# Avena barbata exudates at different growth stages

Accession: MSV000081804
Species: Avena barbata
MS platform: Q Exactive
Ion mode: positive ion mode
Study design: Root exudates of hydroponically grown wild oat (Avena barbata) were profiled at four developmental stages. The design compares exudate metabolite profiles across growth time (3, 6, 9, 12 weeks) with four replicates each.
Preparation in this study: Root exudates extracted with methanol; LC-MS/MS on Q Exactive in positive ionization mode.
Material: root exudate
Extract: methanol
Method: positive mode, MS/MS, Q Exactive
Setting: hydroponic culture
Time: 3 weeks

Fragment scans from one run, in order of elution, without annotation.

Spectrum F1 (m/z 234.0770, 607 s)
m/z (Th)|INTENSITY
88.022|28
112.074|187
144.994|660
173.081|27
217.108|113
234.078|999

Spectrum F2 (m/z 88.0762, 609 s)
m/z (Th)|INTENSITY
70.066|243
72.045|92
72.082|380
88.077|999

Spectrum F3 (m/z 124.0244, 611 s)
m/z (Th)|INTENSITY
101.009|150
111.021|47
119.020|999
120.020|90

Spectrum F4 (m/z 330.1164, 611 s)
m/z (Th)|INTENSITY
59.062|115
98.985|281
104.993|26
113.022|25
150.053|34
152.069|93
174.993|65
176.990|59
185.043|19
201.038|36
203.054|9
252.998|33
272.970|32
330.117|999

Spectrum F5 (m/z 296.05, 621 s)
m/z (Th)|INTENSITY
54.063|31
88.076|140
184.020|999
205.911|37
212.867|46
240.082|446
250.989|660
269.035|335
283.205|40
291.984|59

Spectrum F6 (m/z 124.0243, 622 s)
m/z (Th)|INTENSITY
101.009|127
111.021|89
119.020|999
120.020|86

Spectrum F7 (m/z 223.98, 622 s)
m/z (Th)|INTENSITY
50.011|68
53.000|73
96.056|96
127.041|105
142.035|216
149.023|999
160.046|106
165.055|169
177.056|552
179.041|135
223.977|122

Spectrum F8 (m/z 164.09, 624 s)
m/z (Th)|INTENSITY
101.009|44
118.087|293
119.019|281
124.025|80
137.030|85
142.035|999
146.082|43
160.046|170
164.092|169

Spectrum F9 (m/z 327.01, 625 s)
m/z (Th)|INTENSITY
98.985|999
174.993|565
251.001|235
327.008|41

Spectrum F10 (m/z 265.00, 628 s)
m/z (Th)|INTENSITY
136.062|33
223.977|431
241.988|999
256.004|337

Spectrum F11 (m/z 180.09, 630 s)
m/z (Th)|INTENSITY
85.029|49
98.976|818
116.987|999
120.066|41
134.997|840
140.002|115
153.008|105
158.013|161
180.087|32

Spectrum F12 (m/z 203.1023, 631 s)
m/z (Th)|INTENSITY
60.045|37
84.045|12
102.056|10
106.051|19
116.071|190
126.055|14
128.071|14
131.082|141
133.050|37
138.055|12
140.071|39
145.060|14
157.050|38
158.082|121
159.077|24
185.093|20
186.077|131
203.103|999
